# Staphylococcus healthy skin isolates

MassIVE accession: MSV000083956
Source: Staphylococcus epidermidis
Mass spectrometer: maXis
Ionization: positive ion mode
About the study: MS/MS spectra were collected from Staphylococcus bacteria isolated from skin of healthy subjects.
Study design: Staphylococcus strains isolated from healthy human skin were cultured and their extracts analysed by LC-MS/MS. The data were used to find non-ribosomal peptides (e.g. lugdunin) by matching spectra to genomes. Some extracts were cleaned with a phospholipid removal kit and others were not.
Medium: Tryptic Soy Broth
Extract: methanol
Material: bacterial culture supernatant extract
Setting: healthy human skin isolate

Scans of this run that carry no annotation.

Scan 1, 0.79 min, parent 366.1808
105.0699 25
110.0712 11
120.0781 7
122.0960 42
136.0768 10
137.0766 5
181.0983 56
182.0909 5
185.1009 10
199.0693 5
203.0993 61
204.1064 10
207.1188 10
221.0770 8
223.1535 14
235.1098 12
245.0940 100
245.1445 9
246.0909 11
247.0876 12
251.1495 28
252.1568 7
253.1264 6
261.1197 17
281.1465 10
326.1658 6
347.1862 6
348.1643 5

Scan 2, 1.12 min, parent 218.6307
85.0735 4
87.0675 9
87.0945 6
88.0776 11
96.0458 5
100.0779 9
110.0502 13
110.0715 38
113.0778 6
116.0695 70
120.0785 8
138.0939 9
138.1269 8
142.1240 8
156.0891 5
156.1383 100
157.1394 16
161.1026 6
162.0915 6
164.0841 6
166.0623 10
172.0803 5
178.0972 14
189.0763 5
190.1302 6
200.0766 4
206.1312 9
215.1100 4

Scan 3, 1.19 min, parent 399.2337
113.0721 2
115.0838 2
146.0586 1
148.0536 2
158.0881 6
159.0938 3
167.1223 2
175.1180 9
180.1119 2
188.0697 10
189.0764 2
190.0820 2
197.1293 11
198.1240 1
205.0980 16
206.1070 2
225.0941 2
225.1205 3
229.1133 3
230.1073 2
271.1652 2
285.0608 2
312.1808 2
325.1964 2
332.1344 2
339.2062 3
357.2092 2
399.2333 100

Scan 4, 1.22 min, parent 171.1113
84.9572 3
96.0725 2
114.0359 3
114.0942 3
115.0554 3
126.0955 6
131.8675 1
142.0636 4
143.0684 2
143.1153 13
144.1182 4
171.1102 100

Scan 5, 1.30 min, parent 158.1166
86.0643 4
87.0698 6
96.0720 5
98.0770 4
98.0947 9
99.0954 10
117.0297 5
124.9948 3
132.0768 6
140.1039 5
144.0813 5
158.1148 100

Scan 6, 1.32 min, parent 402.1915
84.0828 14
102.0527 45
129.1024 13
130.0493 22
148.0600 100
169.0999 14
174.0940 11
185.0954 11
187.1105 16
188.0690 16
203.1037 12
230.1146 29
235.0928 83
240.1350 21
241.1102 13
245.0776 12
255.1255 20
258.1459 22
259.1495 12
289.1570 11
314.1365 11
332.1437 84
333.1523 14
355.1641 14
373.1613 12
393.6833 11
400.2097 20
400.2411 48

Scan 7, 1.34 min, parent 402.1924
102.0551 18
116.0590 11
130.0478 24
148.0584 68
188.0671 12
189.1307 12
199.0715 15
201.0966 16
203.1031 21
205.0979 14
213.1232 16
215.1036 12
229.1169 20
230.1086 24
235.0903 100
240.1272 19
244.1211 12
245.0736 12
255.1338 12
258.1454 23
314.1396 22
332.1422 96
344.1450 11
373.1604 18
386.1833 15
386.2211 15
400.2367 22
402.1913 30

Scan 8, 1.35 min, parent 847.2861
120.0793 5
165.1051 9
229.1183 7
229.1521 11
241.0776 7
244.1246 12
258.1074 10
259.1005 11
276.1291 18
282.1076 8
310.1053 7
328.1186 14
345.1569 10
411.1574 5
428.2533 8
429.1784 5
429.2549 5
444.2403 6
456.1782 5
457.1801 6
474.1831 27
603.2289 9
604.2360 6
701.2190 7
749.3073 14
750.2991 5
808.0053 7
847.2868 100

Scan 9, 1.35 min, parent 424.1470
84.0455 21
101.0653 18
102.0571 36
120.0845 23
130.0519 51
144.0831 26
147.0757 100
173.0947 20
181.0621 35
186.0915 36
223.1072 17
227.1018 23
229.1508 28
241.0832 33
244.1283 69
246.1389 18
258.1058 19
259.1063 21
263.1270 18
264.0985 20
270.1114 17
276.1308 52
281.1239 18
312.1032 20
328.1277 25
345.1497 21
346.1545 33
421.1125 17

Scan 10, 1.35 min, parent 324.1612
86.0273 9
110.0636 8
144.0794 9
156.0795 9
159.0780 13
161.1102 10
177.0798 9
182.0702 11
183.1523 10
184.1181 9
210.0904 10
211.1405 10
212.1060 9
213.1062 14
213.1248 13
219.1367 12
227.1028 10
229.1508 59
230.1657 10
247.1452 8
254.1243 11
255.1205 10
272.1308 100
277.1411 11
292.1579 11
301.1353 16
301.1581 26
324.1579 8

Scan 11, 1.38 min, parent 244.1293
84.0463 10
86.0790 11
104.0510 10
106.0535 13
110.0722 11
120.0612 9
129.0984 15
130.0887 10
131.1178 14
141.0693 10
147.0667 11
147.1065 14
175.0500 9
175.1061 10
187.1130 10
189.0893 13
197.1351 24
198.1096 9
209.0945 8
210.0430 10
217.0802 9
217.1321 52
226.1585 10
227.0804 14
227.1562 18
230.1596 10
240.1380 11
244.1304 100

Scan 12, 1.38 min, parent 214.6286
84.0418 18
86.0971 17
109.0794 13
115.0735 36
116.0675 14
130.0495 100
146.1321 10
153.1360 16
154.0868 14
157.1365 48
169.0759 20
172.0798 15
183.1174 18
185.1123 13
185.1256 13
186.0772 15
190.1268 9
197.0862 11
209.0911 6
211.1107 14
213.1125 14

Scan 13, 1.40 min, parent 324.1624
115.0866 6
166.0622 8
169.0851 7
174.1345 7
178.0883 11
183.1474 9
185.0688 6
192.0782 6
205.0714 6
209.0954 9
210.0822 7
213.0849 9
214.0905 8
229.1531 37
230.1536 6
233.1006 9
235.1062 13
244.1288 6
245.1552 9
254.1208 7
255.1119 10
264.0991 6
271.1446 9
272.1357 100
273.1355 15
301.1536 11
322.1933 6
324.1657 9

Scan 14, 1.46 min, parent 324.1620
115.0983 4
120.0507 5
136.0749 6
141.1052 5
166.0608 7
166.0842 6
173.1267 6
183.1485 48
200.1482 15
210.0864 10
212.1009 5
213.0859 8
213.1252 4
219.1474 4
229.1538 49
230.1558 7
235.1066 4
254.1278 5
255.1109 7
271.1521 10
272.1355 100
273.1296 16
277.1355 6
301.1582 26
307.1387 4
312.1832 5
322.1841 4
324.1590 8

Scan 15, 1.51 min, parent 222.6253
84.0444 14
96.0776 6
98.0221 5
98.0455 6
99.0066 6
102.0592 8
115.0875 23
130.0062 4
130.0501 100
142.1232 4
147.0587 5
155.1377 5
165.0523 4
166.1166 11
167.0799 9
173.1276 68
174.1360 4
185.1592 19
194.1188 4
195.1150 5
196.1376 9
198.1252 4
199.0966 5
201.1249 31
212.1531 4
213.0914 6
213.1329 4
213.1581 7

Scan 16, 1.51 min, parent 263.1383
86.0965 6
91.0547 2
110.0731 4
116.0548 2
126.0528 2
129.1033 2
130.0525 2
130.0855 2
147.1161 3
148.1060 2
157.1030 3
157.1333 37
158.1369 3
167.0809 3
175.0901 2
185.1286 28
186.1395 3
188.0690 3
195.1098 3
196.1176 2
226.1580 3
230.1466 2
244.1091 2
244.1632 22
245.0904 6
245.1696 4
246.0940 3
263.1394 100

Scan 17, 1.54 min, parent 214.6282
84.0411 23
130.0491 100
131.0491 11
143.9936 13
157.0875 15
157.1376 17
169.1347 11
179.1091 10
184.9964 6
185.1328 79
185.1644 21
195.0968 9
196.1426 15
197.1208 9
213.1118 7

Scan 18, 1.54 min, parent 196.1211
103.0585 16
112.0837 8
120.0515 14
120.0815 100
121.0730 11
121.0848 16
129.0648 12
129.1064 6
130.0867 16
130.1045 12
134.0626 8
147.1171 11
153.0795 23
166.0856 15
169.1337 26
173.0918 8
178.0777 8
178.1335 10
179.0764 14
179.0989 10
196.1199 29

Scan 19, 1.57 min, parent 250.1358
84.0477 11
87.1025 9
103.0592 10
104.0562 19
110.0688 29
115.0545 11
116.0577 11
116.0684 11
118.0849 9
120.0803 73
121.0850 27
129.0919 17
132.1047 9
156.0718 27
162.1072 8
169.1176 8
175.1240 9
178.0870 15
211.1508 10
212.1653 10
219.1462 100
220.1347 11
226.1581 9
228.1366 10
235.1180 59
245.1629 11
247.0493 11
247.1476 21

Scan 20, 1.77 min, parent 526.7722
110.0697 31
178.1359 11
185.1328 10
187.1064 10
203.1015 100
206.1310 9
213.1222 8
223.1529 39
230.1143 8
239.1415 8
240.1461 7
244.0901 12
244.1263 29
244.1630 28
249.1081 8
251.1477 32
257.1625 9
286.1759 9
293.1175 11
302.1535 8
327.1636 8
341.2162 49
342.2212 8
361.1877 11
396.2309 8
414.2298 13
525.2239 10
526.7710 42

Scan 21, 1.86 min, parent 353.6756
104.0531 8
110.0723 9
120.0784 9
127.0865 43
128.0892 7
129.1021 17
130.0881 9
147.1123 21
175.0895 100
176.0883 5
181.0594 5
186.0571 5
188.0739 7
199.0674 5
201.1239 14
203.0829 59
204.0832 8
217.0820 6
227.0651 7
233.0944 5
235.1099 7
244.1288 5
244.1662 9
245.0730 13
260.1958 63
261.0879 8
261.1906 7
353.6722 20

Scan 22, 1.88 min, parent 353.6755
86.0935 15
104.0502 13
110.0766 12
127.0872 75
129.1061 9
130.0843 10
147.1134 26
175.0888 100
186.0517 10
187.0736 9
188.0766 12
201.1065 15
203.0847 37
219.1073 11
233.0930 14
235.1055 19
236.0932 9
241.0651 11
244.1229 10
244.1714 17
245.0772 15
245.1116 8
251.1538 11
253.0927 9
260.1964 33
263.1049 10
264.1105 9
352.1451 14

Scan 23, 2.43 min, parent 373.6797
84.0415 4
129.0991 7
132.1013 17
143.1151 8
147.1122 13
167.0794 44
171.1111 7
178.0513 7
180.1006 5
195.0762 39
196.0791 7
213.0850 6
215.1335 5
217.1302 30
218.1354 5
226.1537 12
227.1103 5
231.0760 7
241.0837 8
244.1638 100
245.1282 11
245.1651 14
259.0716 64
260.0753 7
261.1328 5
264.1334 8
315.1482 5
341.6762 8

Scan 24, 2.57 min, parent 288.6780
86.0954 4
110.0712 43
116.0700 100
117.0742 5
178.1346 14
183.1476 4
206.1284 3
223.1543 21
251.1490 39
252.1504 7

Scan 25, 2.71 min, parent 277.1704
86.0966 71
87.1012 14
132.1022 25
167.0800 21
183.1468 44
184.1074 17
184.1503 11
185.1103 8
194.1172 8
195.0748 44
196.0481 9
196.0818 12
210.1225 9
211.0866 8
211.1419 27
212.1006 100
212.1461 10
213.1032 16
220.1451 15
229.1544 41
230.1155 17
230.1638 14
239.1338 8
251.1637 8
254.1337 9
254.1628 10
263.1360 8
264.1288 13

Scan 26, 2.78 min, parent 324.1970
86.0988 3
106.0494 4
110.0728 6
116.0697 100
117.0718 6
120.0793 10
166.0588 6
171.1451 4
181.1057 12
185.1675 6
192.0809 14
197.1287 4
209.1027 49
210.1044 4
211.1400 4
213.1579 4
233.1391 6
244.1249 12
251.1619 3
261.1280 9
279.1453 8
304.1672 3
322.1259 5
322.1888 31

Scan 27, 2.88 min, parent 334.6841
86.0942 11
101.0766 6
132.1006 16
141.1011 8
142.1094 8
148.0574 6
156.1075 6
167.0813 19
168.0728 11
182.0949 6
183.1127 9
184.1080 14
185.1557 7
197.1066 7
201.0891 6
201.1251 100
202.1264 24
212.1022 48
213.1015 9
213.1621 8
228.1226 6
229.1550 60
233.1663 7
243.1591 6
249.1311 6
261.1558 7
294.1526 7
309.1423 7

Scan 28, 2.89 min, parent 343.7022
116.0719 9
120.0804 4
155.0801 3
157.1085 4
169.1062 8
180.0777 3
197.1031 10
211.1471 3
213.0809 3
214.1303 33
215.1331 5
217.1328 7
225.0983 4
229.1023 4
229.1543 100
230.1088 4
230.1553 13
243.1320 7
310.2012 3
311.1794 6

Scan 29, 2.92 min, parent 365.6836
104.0544 5
116.0702 10
120.0652 4
120.0801 7
130.0779 4
147.1130 12
167.0800 84
168.0886 5
183.1504 4
192.1159 4
193.1099 8
215.0860 17
216.0854 5
217.0885 5
217.1336 27
219.1475 7
226.1467 5
229.1551 34
230.1559 9
238.1306 6
243.0803 24
244.1258 9
244.1646 100
245.1281 10
245.1666 27
246.1254 5
247.1398 9
340.1344 15

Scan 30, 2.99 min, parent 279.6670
86.0964 5
98.0573 5
99.9060 4
103.0526 8
120.0815 82
121.0879 14
149.0627 4
166.0847 49
167.0673 11
167.1138 8
169.1353 15
171.1475 100
182.0811 4
182.1204 11
183.1102 6
194.1400 4
195.1134 7
196.1135 4
197.1285 13
198.1159 4
199.1059 6
199.1445 62
200.1430 5
201.1216 6
263.1417 12
264.0842 6
264.1407 8
268.1992 7

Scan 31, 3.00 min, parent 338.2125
86.0966 4
116.0703 100
117.0727 6
166.0587 10
209.1290 5
212.1040 3
220.1115 6
233.1404 4
237.1355 50
238.1339 8
252.1504 4
261.1342 10
279.1436 10
324.2335 4

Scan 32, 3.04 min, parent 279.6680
98.0562 8
102.0544 16
110.0728 13
120.0815 100
121.0796 12
122.0711 5
132.0294 11
149.0289 12
149.0604 15
159.0677 9
166.0981 54
167.1024 13
169.1346 13
171.1498 46
180.1058 12
182.1116 10
195.1164 19
197.1242 10
198.1265 11
199.1448 63
200.1410 16
206.1201 9
263.1334 13
264.1411 10
267.1554 15

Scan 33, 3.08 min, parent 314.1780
86.0982 4
120.0769 6
126.0491 3
127.0656 5
132.1006 3
136.0745 4
155.0833 16
156.0874 3
165.0565 4
165.0906 3
166.0945 3
171.1440 3
185.0804 3
195.1077 3
201.1220 10
216.1248 4
217.1329 100
218.1352 6
229.1497 13
235.1269 3
245.1268 62
246.1321 5
252.1319 9
263.1436 5
274.1666 4
278.1564 7
302.1331 6
314.1803 9

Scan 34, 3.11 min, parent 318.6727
86.0920 4
98.0539 4
116.0703 100
117.0752 9
119.0726 4
120.0812 17
136.0735 13
137.0787 4
159.0962 5
164.0648 3
166.0980 5
169.0726 3
173.1277 4
207.1560 4
233.1241 26
233.1581 5
234.1340 4
234.1724 7
235.1348 4
239.1540 5
244.1134 5
244.1364 4
261.0704 4
261.1223 20
261.1604 18
262.1496 7
268.1257 4
275.1083 3

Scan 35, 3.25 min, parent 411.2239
102.0569 25
116.0705 81
118.0790 17
169.1039 31
169.1319 100
171.1079 16
197.1280 67
199.1447 16
200.1381 15
213.0876 35
215.1413 76
217.1332 17
226.1548 15
229.1564 42
230.1544 16
231.1692 18
241.0814 74
244.1285 19
245.1317 23
270.1837 18
272.1573 38
291.1868 16
296.2000 32
338.1321 21
360.1805 19
367.2307 43
385.2439 22
409.2007 26

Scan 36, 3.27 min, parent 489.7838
86.0972 4
116.0696 21
173.1247 12
174.1338 7
199.1459 5
200.1481 4
201.1216 11
203.1016 6
226.1176 12
227.1770 5
229.1533 55
230.1590 10
235.1211 4
235.1435 5
244.1261 8
245.1253 13
259.1396 4
263.1350 12
264.1375 4
326.2063 100
327.2115 20
340.1599 12
341.1542 6
360.1962 5
380.2041 4
425.2373 5
453.2437 17
470.2570 5

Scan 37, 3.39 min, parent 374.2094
116.0700 5
167.1171 10
168.0841 4
168.1194 5
172.1148 5
173.0755 4
173.1287 5
180.1196 5
181.1324 5
182.1409 5
183.1532 5
209.0811 4
209.1269 25
213.1230 56
214.1291 10
215.1272 5
229.1500 21
243.1442 6
243.1643 4
244.1291 4
281.1564 6
287.1527 4
293.1600 4
310.1621 4
326.2062 100
327.2034 16
372.2387 6
374.2111 17

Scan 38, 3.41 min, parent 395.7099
86.0992 22
103.0528 5
116.0719 20
117.0791 6
118.0756 6
132.0432 5
164.1155 6
166.0568 14
198.1022 6
209.1390 7
217.1408 6
229.1055 8
229.1559 100
230.1586 26
233.1328 6
237.1331 44
244.1261 5
254.1548 6
267.1425 5
284.1281 5
286.1772 7
328.2230 5
350.2174 30
352.2115 5
354.2167 5
376.1970 11
383.2169 5
394.1939 5

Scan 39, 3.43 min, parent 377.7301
116.0731 12
118.0814 5
120.0852 5
169.1265 11
183.1440 7
195.1535 6
197.1049 8
197.1260 11
198.1152 5
217.1350 7
225.1682 10
229.1541 100
230.1524 16
231.1695 5
240.1699 5
263.1365 8
264.1442 5
265.1674 8
280.0457 4
282.1882 9
290.1369 17
291.1317 5
294.1755 4
296.1967 16
297.1927 5
360.1955 8
362.1966 6
376.2237 4

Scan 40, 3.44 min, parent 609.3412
116.0703 61
143.1162 20
155.0819 18
169.1290 16
171.1086 23
183.1456 34
211.1247 16
211.1461 41
215.1380 41
217.1296 47
229.1533 100
230.0781 16
230.1133 58
230.1545 24
244.1284 37
245.1220 59
251.1447 22
287.1167 19
295.1005 17
326.2020 21
364.1605 24
408.1862 25
477.2476 17
523.7805 18
524.2906 16
606.3101 26
607.3162 20
609.3456 25

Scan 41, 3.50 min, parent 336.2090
86.0966 34
120.0807 89
121.0840 4
126.0551 9
132.1013 100
133.1030 7
167.1169 8
169.1331 4
171.1491 50
172.1519 6
183.1269 4
195.1130 25
197.1283 10
199.1437 40
200.1461 6
217.1342 11
245.1233 7
279.1679 13
294.1807 7
296.1953 10
314.1862 11
315.1881 5

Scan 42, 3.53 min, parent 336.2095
86.0978 19
98.0586 11
105.0611 4
120.0819 74
121.0867 10
122.0898 5
126.0546 12
132.0551 7
132.1026 100
133.1094 5
167.1138 10
171.1483 43
182.1190 9
187.0823 5
195.1111 13
196.1171 6
197.1252 10
199.1428 23
201.1294 5
212.1479 7
217.1254 12
244.1010 7
263.1268 5
279.1535 8
293.1976 4
294.1834 7
296.1973 21
314.1802 10

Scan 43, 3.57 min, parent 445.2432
116.0683 24
136.0745 43
137.0772 9
173.1278 23
201.1160 7
211.1391 10
217.1330 31
229.1531 100
230.1511 10
235.1436 74
236.1488 23
240.1558 7
244.1367 11
245.1279 44
246.1332 10
263.1395 46
264.1371 16
286.1779 24
287.1645 8
314.1692 7
360.1910 10
365.2111 6
383.2247 59
384.2348 16
398.2075 7
399.2091 17
400.2010 7
420.2305 8

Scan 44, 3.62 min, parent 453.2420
120.0775 46
162.0986 11
166.0882 100
167.0927 17
171.1082 39
183.1136 14
195.1127 11
200.0481 14
215.1411 46
217.1311 14
225.0682 46
227.0995 35
229.1544 89
230.1590 24
245.1234 27
263.0799 10
263.1444 11
265.1534 28
268.1699 12
269.1747 12
287.1922 10
303.1600 11
326.1777 16
338.2126 11
351.0553 11
387.2422 11
451.2311 19
453.2447 28

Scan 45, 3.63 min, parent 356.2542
106.0509 20
116.0701 31
126.0382 22
130.0549 36
138.0629 13
139.0524 14
144.0929 18
146.0607 22
154.1636 38
155.1602 19
169.1272 18
172.1079 22
177.1059 20
197.1255 22
209.0974 24
211.1462 17
211.1871 19
212.1141 13
212.1866 16
243.0026 16
243.1700 42
245.1417 22
256.0981 22
280.1551 17
309.1014 17
310.1316 25
323.2014 18
356.2548 100

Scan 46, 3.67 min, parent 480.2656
116.0711 41
120.0794 21
142.1207 13
171.1135 11
183.1514 17
185.1703 8
215.1418 21
217.1280 28
223.1027 14
227.0987 18
229.1254 16
229.1535 100
230.1553 13
238.1346 9
244.1212 9
245.1263 23
281.1121 12
284.1249 9
286.1743 8
305.1897 11
326.2051 14
333.1799 16
351.1952 9
366.1886 8
383.2328 29
399.1978 22
407.2344 14
471.2301 8

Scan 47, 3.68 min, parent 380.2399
180.1128 48
229.1535 100
230.1576 12
231.1649 3
293.1949 6
321.1884 23
322.1927 6

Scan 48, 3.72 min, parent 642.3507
86.0929 8
116.0697 13
183.1429 13
195.1023 7
213.0878 7
213.1150 7
215.1370 8
217.1302 13
227.0977 11
229.1126 7
229.1505 27
230.1128 100
231.1115 15
235.1180 7
244.1229 16
245.1109 8
341.1797 12
342.1899 7
344.1840 13
415.2221 7
440.2475 7
446.2618 7
473.2712 7
562.2604 9
626.3291 7
639.4031 9
640.2979 7
640.3294 11

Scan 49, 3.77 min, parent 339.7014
111.1197 8
116.0296 15
116.0697 100
147.0761 13
154.0550 8
156.0161 8
160.0898 11
172.1184 14
183.1460 9
185.0934 15
185.1142 13
191.1147 13
194.0599 17
195.0613 8
211.0960 10
212.1185 59
213.0598 12
223.0866 18
224.0841 8
244.1267 18
280.0750 8
280.1429 14
284.1233 8
304.1064 14
325.2017 15
326.2050 12
337.2178 13
338.1578 25

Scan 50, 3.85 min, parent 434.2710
86.1000 15
116.0725 13
120.0753 25
132.0813 13
132.1008 62
169.1338 50
171.1383 12
197.1276 70
198.1274 24
199.1489 14
229.1533 13
263.1381 13
279.1619 13
280.1720 13
294.1752 20
295.1879 48
295.6861 13
296.1577 14
296.1951 100
297.2085 15
304.6660 12
342.1681 18
342.1873 18
367.2765 13
393.2453 16
395.2654 79
396.2489 12
396.2890 12

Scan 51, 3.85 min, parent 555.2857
116.0693 21
120.0803 61
151.0485 10
195.1123 11
199.1044 15
215.1380 51
219.1124 35
219.1478 24
223.1051 100
224.1124 18
227.0998 23
228.1342 10
229.1539 22
230.1106 11
236.1393 43
237.1421 11
245.1302 28
247.1449 36
263.1462 11
264.1337 67
308.1985 12
318.1785 12
326.1714 21
326.1980 27
329.1526 10
360.1944 13
548.2713 12
553.3350 16
